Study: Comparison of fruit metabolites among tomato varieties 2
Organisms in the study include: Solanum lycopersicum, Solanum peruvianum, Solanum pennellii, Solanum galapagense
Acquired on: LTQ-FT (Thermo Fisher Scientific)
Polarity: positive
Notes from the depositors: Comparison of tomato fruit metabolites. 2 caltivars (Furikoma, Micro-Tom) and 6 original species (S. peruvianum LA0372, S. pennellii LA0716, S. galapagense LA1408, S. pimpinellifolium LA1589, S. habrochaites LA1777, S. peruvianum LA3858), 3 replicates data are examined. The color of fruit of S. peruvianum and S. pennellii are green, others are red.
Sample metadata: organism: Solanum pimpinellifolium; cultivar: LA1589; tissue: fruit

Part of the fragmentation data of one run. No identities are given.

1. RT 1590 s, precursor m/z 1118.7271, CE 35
strong (>30%): 1100.3448 956.4725 938.5026 870.4067
medium (5-30%): 1013.0415 957.5825 924.5602 902.4897 779.1853 683.2455 376.4028

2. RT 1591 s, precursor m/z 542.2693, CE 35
strong (>30%): 526.4522 510.3224 498.2765 492.0776
medium (5-30%): 531.2197 530.0204 528.5001 527.0529 524.4163 514.0803 511.0853 506.4666 499.2388 486.5576 482.4924 480.1749 478.9574 475.8057 468.3034 460.7589 457.3276 454.1098 451.3834 428.0579 418.8351 405.7871 404.8640 397.2670 386.2748 379.9666 350.1784 348.1863 306.1454 258.2140 198.9953 184.1730

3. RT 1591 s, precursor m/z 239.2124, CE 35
strong (>30%): 221.1856 211.1002 208.2371 202.7996 197.1690 193.1840
medium (5-30%): 223.7768 209.1289 205.1713 204.2361 198.1093 183.1359 179.0352 169.1799 168.0460 153.1009 140.8245 130.9424
weak (<5%): 222.0778 216.0586 201.8587 176.9905 155.0711 152.1156 146.0641 136.1121

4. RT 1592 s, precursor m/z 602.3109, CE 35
strong (>30%): 473.2812
medium (5-30%): 584.1782 370.2545 295.2018 277.2017
weak (<5%): 585.2708 527.3856 455.2469 352.3502 308.1427 287.2437 274.1108 179.1692

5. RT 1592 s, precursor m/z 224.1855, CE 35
strong (>30%): 208.1524 207.1681 183.0625
medium (5-30%): 210.0981 196.9682 193.1453 178.1315
weak (<5%): 215.2469 212.1697 198.0602 196.2191 194.1242 189.2372 188.0922 179.8395 175.0518 168.0370 162.0578 160.8962 109.0345 83.9803 70.0926

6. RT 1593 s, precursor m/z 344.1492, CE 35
strong (>30%): 177.0979
medium (5-30%): 145.1292
weak (<5%): 276.0574

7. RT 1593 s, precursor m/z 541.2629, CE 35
strong (>30%): 525.7653 509.6684 491.3495
medium (5-30%): 533.4489 528.9940 524.9406 519.4240 504.1486 498.5020 497.7141 489.0892 483.7421 481.9180 474.8000 456.2874 404.8612
weak (<5%): 532.3646 530.6469 529.7900 526.5713 523.0226 511.5958 510.8283 500.7305 492.4892 487.1993 485.5663 475.7136 470.7842 457.1811 439.1510 408.3575 406.8294 396.4084

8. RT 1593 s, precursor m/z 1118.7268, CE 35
strong (>30%): 1100.3527 1082.0840 1058.5374 1048.7317 938.3810 881.1796 858.3230 838.3447 795.4585 794.5264 708.4721
medium (5-30%): 956.4635 793.2994 717.2191 557.1753

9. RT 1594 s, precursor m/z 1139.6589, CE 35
strong (>30%): 1121.5986 1081.5355
weak (<5%): 1122.5302 1111.5958 1082.6877 1053.5947 1010.4700 914.4369

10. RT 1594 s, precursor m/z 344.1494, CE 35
strong (>30%): 177.0765
medium (5-30%): 145.0308

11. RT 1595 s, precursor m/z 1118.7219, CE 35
strong (>30%): 1100.5662 1098.2341 1010.8362 966.1431 956.6794 956.0569 924.5826 902.5840 794.3771
medium (5-30%): 938.1952 851.6884 776.3773 691.5872 637.3714 496.1580 486.1212

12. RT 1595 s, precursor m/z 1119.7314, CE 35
strong (>30%): 957.1733 795.4865 794.2148 691.1636
medium (5-30%): 1101.3566 1075.7104 1075.0529 1057.4116 1000.9755 969.3540 955.5969 901.4648 861.3403 857.2860 824.5585 786.7081 652.3992

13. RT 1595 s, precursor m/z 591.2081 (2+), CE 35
strong (>30%): 573.0921 273.0385
medium (5-30%): 554.8325 462.1194 381.3076 363.3525 361.6198 315.3331
weak (<5%): 825.6489 780.8879 679.3298 576.5417 574.2222 571.0095 555.5179 546.9916 534.1352 533.3359 525.3791 512.5740 510.2516 509.0511 471.2015 453.2604 435.1779 429.3537 411.0847 380.5502 379.4218 352.5491 316.3162 309.3643 296.9303 295.6564 221.6963 195.1277

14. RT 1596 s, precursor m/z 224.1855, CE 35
strong (>30%): 208.1479 207.1378 182.9929
medium (5-30%): 206.2161 196.1652 178.2260
weak (<5%): 215.1766 209.9332 200.9346 196.9583 192.9216 189.0604 158.9530 154.0701

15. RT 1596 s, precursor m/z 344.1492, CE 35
strong (>30%): 177.0409
medium (5-30%): 145.1532

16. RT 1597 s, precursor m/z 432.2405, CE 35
strong (>30%): 423.2352 415.1750 414.2622 311.1201 293.2025
medium (5-30%): 408.8172 402.7285 396.3381 394.8245 382.0506 378.3417 351.1463 343.2483 340.4049 326.3691 312.1174 304.2057 296.2276 285.1397 274.2202 273.2320 268.1679 211.0372 198.8176 193.1921 184.1350 172.9920 166.0595 155.1694 139.1308
weak (<5%): 374.3495 362.7426 357.8022 356.9087 309.3417 229.1981

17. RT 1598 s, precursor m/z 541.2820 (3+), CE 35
strong (>30%): 736.5120
medium (5-30%): 525.5534 509.6183 491.3949
weak (<5%): 737.4321 680.4730 679.8154 626.2260 582.7436 497.8199 481.9199

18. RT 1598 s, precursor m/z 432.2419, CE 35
strong (>30%): 422.2453 415.2575 414.1982 396.2689 311.2249 293.2214 274.2253 172.8398
medium (5-30%): 420.3287 416.3645 410.2749 397.1556 390.3676 386.0673 382.7794 380.2715 368.8078 364.1925 357.3485 356.1931 354.3089 351.2742 341.9376 341.1237 334.3080 332.3440 330.3412 316.0960 314.0994 307.1436 275.0587 268.2073 260.1653 247.2659 211.2573 168.0552

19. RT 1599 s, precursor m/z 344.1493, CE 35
strong (>30%): 177.0757
medium (5-30%): 145.0998
weak (<5%): 326.2185 325.2886 276.0491

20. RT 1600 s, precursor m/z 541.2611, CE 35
strong (>30%): 525.5735 509.6808 497.8220 491.2924
medium (5-30%): 529.2715 481.9724 474.6592 456.2495 453.6892
weak (<5%): 533.3295 523.2249 522.3061 519.9164 519.1124 510.9218 498.5887 495.4909 494.6683 492.0589 489.3233 483.8864 483.0781 480.2702 475.3371 471.3916 463.4375 457.2330 439.3239 406.9359 405.0682 313.8389 278.2278

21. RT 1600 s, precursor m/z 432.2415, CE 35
strong (>30%): 423.0110 415.1951 414.2191 311.2057 293.1794 211.2550 173.0053 155.1697
medium (5-30%): 421.8775 418.8623 416.1743 405.3583 399.9107 398.0313 397.1573 396.2252 391.4829 389.4474 382.8083 382.1532 373.0578 371.3432 368.9562 356.0952 351.3562 343.3311 341.6667 327.0626 307.8438 302.3196 294.3192 275.2991 255.1238 204.1916 184.0870 165.1642

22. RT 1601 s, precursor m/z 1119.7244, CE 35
strong (>30%): 957.4069 939.5599 913.6161 795.2917 791.3036
medium (5-30%): 1069.5787 1066.9866 1037.3804 975.6545 893.9779 884.3375 832.7444 691.1637 656.3068 561.4824 550.1109

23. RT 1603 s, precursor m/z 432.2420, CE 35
strong (>30%): 414.2017 293.1612
medium (5-30%): 423.2941 415.1955 404.2185 396.2682 351.1753 329.8952 310.6912 309.2796 275.2909 274.3007 173.0481
weak (<5%): 391.4756 388.8534 386.1877 374.3420 373.2868 371.9058 371.1801 369.3458 363.3710 357.3421 348.9041 343.2201 335.2773 327.0312 326.2948 316.1284 308.2060 298.2225 276.0230 260.2315 241.7318 219.1298 139.1350

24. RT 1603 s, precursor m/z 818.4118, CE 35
strong (>30%): 786.5781 777.9716 736.5512 679.9683
medium (5-30%): 808.3959 801.6211 800.9009 744.2542 722.6666 687.8694 665.9484 571.3342 472.2390
weak (<5%): 795.9434 791.6929 780.2209 769.3901 764.3363 744.9194 730.2425 727.7304 713.8351 699.1937 688.7865 657.9459 642.4094 628.8447 611.5958 578.3392 554.3153 455.2428 442.0842 408.2031 396.3933 308.3572 290.2962

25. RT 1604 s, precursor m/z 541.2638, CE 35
strong (>30%): 525.6655 509.6716 497.8928 491.3415
medium (5-30%): 529.1347 482.0394 474.7549 456.2549 453.7604 404.7123
weak (<5%): 533.3937 524.5768 523.6616 523.0562 520.0294 519.1297 514.2173 511.3609 510.5688 504.0622 496.3913 494.8939 492.3766 489.4371 485.5345 483.7448 476.0266 470.7161 457.2296 450.4818 443.9873 441.4067 412.3430 406.8649 405.3539 278.2401

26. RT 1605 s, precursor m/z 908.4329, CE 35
strong (>30%): 746.1586 584.3287
medium (5-30%): 890.2828 728.3394 566.3040
weak (<5%): 872.3136 710.4742 548.3333

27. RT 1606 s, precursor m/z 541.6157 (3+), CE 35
strong (>30%): 736.8526
medium (5-30%): 525.8049 509.9149 491.4141
weak (<5%): 737.8379 680.2394 583.0060 529.5279 498.3984 497.6879 492.0185 482.1341

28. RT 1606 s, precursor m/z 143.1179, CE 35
strong (>30%): 125.0907
medium (5-30%): 107.1397 102.0660 97.1059
weak (<5%): 134.1066 126.0252 115.1529 100.0537 98.9652 86.9227 83.0679 69.0300

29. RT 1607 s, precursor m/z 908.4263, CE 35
strong (>30%): 746.1550 584.2667
medium (5-30%): 890.2870 728.3928 566.2708
weak (<5%): 710.3118 548.4579

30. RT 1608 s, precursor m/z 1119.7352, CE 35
strong (>30%): 1101.3834 957.3204 795.4137
medium (5-30%): 1089.5359 1083.7815 1075.0927 999.2499 921.0768 913.5199 829.4987 828.6016 800.4651 777.4418 771.3718 731.4187 722.0299 720.3203 706.1243 674.8196 655.0298 644.3986 606.9258 604.4243 595.4989
weak (<5%): 1091.7565 867.2521 850.5186 822.6204 794.3364 708.3835 582.1377 580.4698 577.3960 489.2697

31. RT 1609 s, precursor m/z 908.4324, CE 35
strong (>30%): 746.2537 584.3134
medium (5-30%): 890.3525 728.3706 566.2866
weak (<5%): 872.2125 710.2932 548.2569

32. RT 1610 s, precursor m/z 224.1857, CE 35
strong (>30%): 208.2093 207.1274
medium (5-30%): 210.0683 206.2044 197.1920 183.0667 178.1132
weak (<5%): 209.1816 200.9714 199.0067 193.0456 190.1065 187.0782 180.1912 178.9933 161.1605 158.9235 153.9894 153.0988 148.0967 146.1193 140.1305 135.0434 109.1362

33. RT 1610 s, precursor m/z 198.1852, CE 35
strong (>30%): 121.1447 114.1497 107.0783 97.0990 95.1105 93.1296 82.9932 69.0565
medium (5-30%): 180.1315 163.0413 139.1805 135.0923 128.1136 123.1626 110.1078 109.1292 84.0649 67.0882
weak (<5%): 177.1207 169.9995 168.1229 157.0897 152.0652 119.0600 105.0646 102.0483 88.0907 60.0352

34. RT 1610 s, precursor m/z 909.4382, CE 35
strong (>30%): 747.2868 585.3853
medium (5-30%): 891.2920 746.1913 729.3751 584.3805 567.3917 566.3421
weak (<5%): 873.2115 728.2596 711.3410 549.2360

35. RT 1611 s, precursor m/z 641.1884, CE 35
strong (>30%): 623.1656 613.2455 609.3557 429.3409
medium (5-30%): 614.4196 605.0869 597.4517 596.8257 479.1400 466.2941 448.2466 436.1707 397.2531 381.2547 369.1438 292.2410 273.0936 271.2225 260.1527 207.1483 195.0943
weak (<5%): 604.3585 591.3719 560.2108 487.2347 478.0789 445.4626 417.4315 416.2408 365.0647 351.0815 337.1896 315.0613 309.1404 248.9697 236.1265

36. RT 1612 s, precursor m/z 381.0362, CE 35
strong (>30%): 312.9739 311.9492
weak (<5%): 363.0981

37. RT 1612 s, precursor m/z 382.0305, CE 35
strong (>30%): 313.9033

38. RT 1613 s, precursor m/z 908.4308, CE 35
strong (>30%): 746.1878 584.2797
medium (5-30%): 890.2484 728.3673 566.3701
weak (<5%): 872.2109 710.2878 463.3444

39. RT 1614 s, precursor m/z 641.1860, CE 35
strong (>30%): 623.1985 613.2188 609.2861 429.2751
medium (5-30%): 614.3090 596.9955 479.1379 466.2242 448.2668 397.2180 369.1480 315.1013 292.0442 273.1737 260.2158 207.1516 195.1010
weak (<5%): 624.1516 607.4606 604.8081 581.2834 517.1634 478.4671 470.2128 469.5630 460.9875 449.3953 436.2989 411.1897 365.1844 351.0444 276.1220 259.2458 249.1543 222.0187 205.8784

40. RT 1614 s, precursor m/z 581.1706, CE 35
strong (>30%): 563.1999 368.3657 315.1082
medium (5-30%): 562.5292 549.8094 549.0368 548.2642 545.2791 527.0580 435.8202 399.1023 381.1383 369.1807 366.9681 351.0114 308.9792 273.1536 195.1271
weak (<5%): 572.0577 571.2184 552.1837 537.3427 522.1521 507.7101 499.1673 493.3454 491.2913 490.6006 445.3481 443.1852 420.1631 419.3341 363.2796 336.2109 297.1832 244.1426
